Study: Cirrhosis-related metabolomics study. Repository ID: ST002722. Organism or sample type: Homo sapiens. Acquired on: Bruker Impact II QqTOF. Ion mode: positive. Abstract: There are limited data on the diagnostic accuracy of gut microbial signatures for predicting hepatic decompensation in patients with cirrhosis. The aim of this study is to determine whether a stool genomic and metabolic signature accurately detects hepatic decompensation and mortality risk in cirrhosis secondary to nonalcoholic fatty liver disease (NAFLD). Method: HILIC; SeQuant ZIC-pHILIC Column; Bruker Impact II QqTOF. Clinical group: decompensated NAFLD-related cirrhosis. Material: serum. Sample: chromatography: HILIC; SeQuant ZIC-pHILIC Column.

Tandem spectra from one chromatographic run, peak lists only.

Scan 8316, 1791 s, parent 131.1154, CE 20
73.065|100
86.097|38

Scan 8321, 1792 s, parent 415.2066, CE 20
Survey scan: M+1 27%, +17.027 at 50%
119.086|100

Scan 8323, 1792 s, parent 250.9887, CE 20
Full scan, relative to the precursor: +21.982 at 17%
196.964|54
223.975|100
241.986|75
250.988|45

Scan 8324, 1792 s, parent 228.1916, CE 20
67.054|32
81.069|48
83.086|36
95.086|100
109.101|49
175.148|30

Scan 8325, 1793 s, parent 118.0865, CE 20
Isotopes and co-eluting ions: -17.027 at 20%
72.081|100

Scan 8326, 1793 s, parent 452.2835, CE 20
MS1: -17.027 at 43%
155.011|60
263.236|51
337.273|100
339.289|69
417.239|68
419.256|67

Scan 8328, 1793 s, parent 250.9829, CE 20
196.965|55
223.975|100
241.986|49

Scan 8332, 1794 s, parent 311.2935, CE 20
91.054|100

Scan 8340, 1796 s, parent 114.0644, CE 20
114.066|100

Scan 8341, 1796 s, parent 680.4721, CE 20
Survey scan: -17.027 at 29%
607.393|22
663.452|100
664.460|49

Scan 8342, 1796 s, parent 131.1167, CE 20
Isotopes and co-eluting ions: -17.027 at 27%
73.064|100
86.096|50

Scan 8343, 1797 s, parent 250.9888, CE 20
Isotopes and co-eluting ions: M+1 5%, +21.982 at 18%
196.964|56
223.975|100
241.986|65
250.987|55

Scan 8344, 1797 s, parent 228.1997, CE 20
67.054|51
81.070|42
83.085|54
95.086|100
97.102|30
109.102|30

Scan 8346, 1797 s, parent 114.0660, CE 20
70.066|100

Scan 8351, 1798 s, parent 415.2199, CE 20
119.086|100

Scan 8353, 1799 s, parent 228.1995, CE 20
67.054|58
81.070|38
83.085|31
95.085|100
109.101|61
175.148|25

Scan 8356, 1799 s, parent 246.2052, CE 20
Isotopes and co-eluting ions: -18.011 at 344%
246.207|100

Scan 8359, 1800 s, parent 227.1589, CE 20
67.054|51
81.070|100
95.086|93
97.101|40
109.101|56

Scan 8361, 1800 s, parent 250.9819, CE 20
196.965|87
223.976|100
241.987|83

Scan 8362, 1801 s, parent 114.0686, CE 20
114.067|100

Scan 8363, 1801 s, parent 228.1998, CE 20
67.054|46
69.070|21
81.069|42
83.085|40
95.086|100
109.101|49

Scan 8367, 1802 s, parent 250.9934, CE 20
196.964|68
223.975|94
241.986|100

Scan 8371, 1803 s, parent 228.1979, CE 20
67.054|62
81.070|78
95.086|100
109.101|76

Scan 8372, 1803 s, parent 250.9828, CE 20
196.965|69
223.976|100
241.985|91

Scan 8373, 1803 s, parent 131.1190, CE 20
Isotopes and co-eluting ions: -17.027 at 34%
73.065|100
86.096|89
131.118|78

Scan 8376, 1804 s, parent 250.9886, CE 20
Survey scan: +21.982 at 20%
196.965|67
223.975|100
241.987|76
250.989|58

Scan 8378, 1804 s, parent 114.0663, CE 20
70.065|100

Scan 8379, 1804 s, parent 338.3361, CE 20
338.338|100

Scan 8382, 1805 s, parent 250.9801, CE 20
196.963|39
223.976|100
241.986|57

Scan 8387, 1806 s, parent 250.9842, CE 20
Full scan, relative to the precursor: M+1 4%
196.965|58
223.977|70
241.987|100
250.987|41

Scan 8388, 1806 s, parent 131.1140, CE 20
73.065|100
86.096|95
89.071|57

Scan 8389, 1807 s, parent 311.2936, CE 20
91.054|100

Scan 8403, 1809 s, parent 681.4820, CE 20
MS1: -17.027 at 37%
607.394|26
663.457|100
664.457|54

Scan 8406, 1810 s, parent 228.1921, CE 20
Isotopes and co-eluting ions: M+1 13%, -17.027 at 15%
67.054|24
81.070|64
95.085|100
109.101|56

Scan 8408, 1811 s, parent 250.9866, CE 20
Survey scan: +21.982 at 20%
196.964|38
223.976|100
241.984|61
250.987|52

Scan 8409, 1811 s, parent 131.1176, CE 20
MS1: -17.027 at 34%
73.065|61
86.096|100

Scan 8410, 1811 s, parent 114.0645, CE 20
114.066|100

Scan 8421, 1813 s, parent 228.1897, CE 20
67.054|44
69.069|36
81.070|42
83.086|38
95.086|100
109.101|50

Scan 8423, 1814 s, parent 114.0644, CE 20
114.066|100

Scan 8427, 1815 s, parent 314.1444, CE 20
91.054|100
